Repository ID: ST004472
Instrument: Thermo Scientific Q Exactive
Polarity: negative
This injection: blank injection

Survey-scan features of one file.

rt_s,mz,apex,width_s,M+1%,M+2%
148,146.966,1.9e5,10,-,-
148,330.191,7.4e4,10,-,-
148,115.003,6.2e4,2,-,-
148,393.187,6.0e4,6,-,-
148,384.124,4.1e4,2,-,-
148,241.071,3.6e4,6,-,-
149,423.235,1.1e5,6,-,-
149,424.130,7.1e4,4,-,-
149,509.363,6.1e4,2,-,-
149,243.197,5.9e4,4,-,-
149,201.113,4.5e4,3,-,-
149,187.061,4.2e4,5,-,-
149,437.134,3.2e5,7,-,-
149,473.171,4.2e4,6,-,-
149,158.913,4.1e4,7,-,-
149,355.285,4.0e4,3,-,-
149,128.035,4.0e4,5,-,-
149,129.019,3.7e4,6,-,-
149,255.359,4.2e5,2,-,-
149,388.392,2.1e5,2,-,-
149,256.097,1.7e5,11,-,-
149,520.105,5.6e4,5,-,-
149,249.125,5.4e4,6,-,-
149,395.258,4.4e4,5,-,-
149,376.145,4.3e4,7,-,-
149,211.061,4.0e4,5,-,-
149,94.030,3.7e4,4,-,-
149,327.290,3.6e4,6,-,-
149,267.138,5.0e4,4,-,-
149,90.009,4.6e4,9,-,-
149,136.026,3.7e4,7,-,-
150,388.406,2.1e5,3,-,-
150,283.420,1.5e5,3,-,-
150,309.149,8.3e4,7,-,-
150,135.012,8.0e4,7,-,-
150,256.370,6.5e4,3,-,-
150,325.238,4.1e4,5,-,-
150,474.113,3.7e4,3,-,-
150,517.070,3.7e4,3,-,-
150,209.097,2.5e5,5,14,-
150,360.239,2.0e5,11,-,-
150,283.228,1.7e5,4,22,-
150,435.155,1.3e5,7,-,-
150,221.082,7.1e4,5,-,-
150,451.463,5.6e4,3,-,-
150,272.882,5.1e4,4,-,-
150,285.096,5.0e4,10,-,-
150,300.967,4.6e4,7,-,-
150,288.226,4.3e4,5,-,-
150,161.913,4.2e4,6,-,-
150,295.227,3.5e5,9,-,-
150,134.894,2.6e5,17,-,-
150,292.155,1.6e5,11,-,-
150,225.055,1.0e5,11,-,-
150,257.139,6.2e4,6,-,-
150,303.996,6.0e4,10,-,-
150,313.128,4.7e4,9,-,-
150,280.142,3.7e4,4,-,-
150,143.035,3.7e4,6,-,-
151,276.029,2.1e5,4,-,-
151,378.167,8.0e4,6,-,-
151,255.160,6.3e4,9,-,-
151,451.450,4.7e4,4,-,-
151,141.067,4.4e4,6,-,-
151,333.072,3.6e4,5,-,-
151,99.008,4.4e4,3,-,-
151,436.159,4.0e4,6,-,-
151,157.914,3.7e4,9,-,-
152,287.222,2.3e5,6,-,-
152,279.139,1.4e5,8,-,-
152,313.181,6.6e4,5,-,-
152,180.041,3.6e4,6,-,-
152,259.191,3.7e4,5,-,-
153,271.218,5.0e4,6,-,-
153,142.051,1.4e5,5,-,-
153,374.175,1.2e5,8,32,-
153,698.287,7.8e4,4,-,-
153,471.082,5.4e4,5,-,-
153,295.097,5.0e4,4,-,-
153,266.078,3.9e4,3,-,-
153,229.009,3.7e4,6,-,-
153,469.084,3.6e4,2,-,-
153,199.259,3.6e4,3,-,-
153,464.178,6.5e4,3,-,-
153,197.081,3.6e4,5,-,-
154,370.144,9.6e4,8,-,-
154,293.212,6.7e4,9,-,-
154,156.990,3.9e4,8,-,-
154,157.050,3.7e4,6,-,-
154,282.077,2.8e5,6,-,-
154,351.123,6.8e4,5,-,-
154,121.004,5.1e4,5,-,-
154,394.128,3.9e4,4,-,-
154,257.175,2.7e5,5,22,-
154,390.134,1.5e5,9,-,-
154,323.128,3.8e4,2,-,-
155,539.503,1.4e5,5,42,-
155,267.196,1.4e5,5,-,-
155,168.030,1.2e5,9,-,-
155,285.243,1.1e5,6,-,-
155,230.023,7.5e4,4,-,-
155,270.114,7.1e4,8,-,-
155,567.535,5.7e4,2,-,-
155,697.290,5.2e4,5,-,-
155,361.242,4.4e4,9,-,-
155,177.092,4.3e4,5,-,-
155,120.020,4.2e4,6,-,-
155,191.057,4.2e4,3,-,-
155,255.106,1.6e5,4,-,-
155,511.472,1.2e5,5,47,-
155,257.154,7.5e4,4,-,-
155,296.231,7.5e4,8,-,-
155,672.148,7.4e4,5,-,-
155,183.102,4.1e4,6,-,-
155,267.102,2.9e5,5,20,-
155,197.154,1.5e5,10,-,-
155,183.139,1.1e5,11,-,-
155,283.115,1.1e5,4,-,-
155,332.207,1.0e5,7,-,-
155,387.916,9.7e4,3,-,-
155,108.021,9.3e4,8,-,-
155,697.318,9.0e4,7,-,-
155,309.207,8.5e4,7,-,-
155,352.212,5.6e4,6,-,-
156,264.160,3.1e5,7,-,-
156,312.124,2.4e5,13,-,-
156,152.035,2.0e5,10,-,-
156,283.416,1.7e5,4,-,-
156,208.097,1.5e5,7,-,-
156,210.158,1.1e5,5,-,-
156,158.845,1.1e5,8,-,-
156,335.129,1.0e5,7,-,-
156,598.129,1.0e5,5,54,-
156,211.170,7.7e4,11,-,-
156,376.155,7.5e4,6,-,-
156,99.008,6.4e4,6,-,-
156,224.165,6.0e4,5,-,-
156,358.855,5.2e4,5,-,-
156,297.113,5.0e4,11,-,-
156,341.269,4.9e4,3,-,-
156,180.827,4.6e4,3,-,-
156,156.998,4.4e4,8,-,-
156,436.832,4.3e4,3,-,-
156,241.181,3.8e5,5,15,-
156,178.844,2.6e5,10,-,-
156,194.082,2.3e5,8,-,-
156,362.172,1.1e5,5,-,-
156,296.928,1.0e5,9,-,-
156,524.111,9.8e4,6,-,-
156,239.178,7.7e4,5,-,-
156,273.134,7.3e4,10,-,-
156,105.046,6.0e4,11,-,-
156,256.368,4.7e4,3,-,-
156,193.087,4.5e4,4,-,-
157,390.239,1.2e5,5,-,-
157,233.932,1.1e5,5,-,-
157,391.288,1.1e5,5,-,-
157,162.841,1.0e5,9,-,-
157,243.160,9.4e4,6,-,-
157,585.327,9.0e4,3,-,-
157,242.055,7.9e4,4,-,-
157,637.173,6.8e4,5,-,-
157,118.004,5.7e4,7,-,-
157,249.927,5.0e4,3,-,-
157,235.930,4.7e4,2,-,-
157,406.129,4.6e4,3,-,-
157,281.118,3.4e5,6,27,-
157,207.081,1.1e5,12,-,-
157,450.191,1.1e5,6,-,-
157,374.868,7.8e4,6,-,-
157,286.739,7.2e4,7,-,-
157,362.254,7.0e4,6,-,-
157,327.217,6.4e4,10,-,-
157,409.219,5.9e4,3,-,-
157,356.857,5.3e4,3,-,-
157,374.218,4.8e4,4,-,-
157,201.076,4.7e4,7,-,-
157,151.006,1.1e5,6,-,-
157,155.107,1.0e5,9,-,-
157,220.146,8.5e4,5,-,-
157,315.196,7.4e4,5,-,-
157,265.163,6.1e4,5,-,-
157,463.229,5.9e4,4,-,-
157,235.161,5.7e4,5,-,-
157,224.067,5.7e4,7,-,-
157,248.080,5.1e4,3,-,-
158,160.843,1.9e5,8,-,-
158,266.139,1.5e5,6,-,-
158,159.102,1.3e5,8,-,-
158,329.233,1.3e5,7,-,-
158,191.107,1.2e5,10,-,-
158,182.824,1.1e5,8,-,-
158,259.118,7.8e4,4,-,-
158,376.865,7.5e4,7,-,-
158,213.077,7.4e4,10,-,-
158,201.113,6.2e4,5,-,-
158,286.072,5.9e4,6,-,-
158,412.157,5.7e4,4,-,-
158,233.081,5.2e4,5,-,-
158,297.207,5.2e4,6,-,-
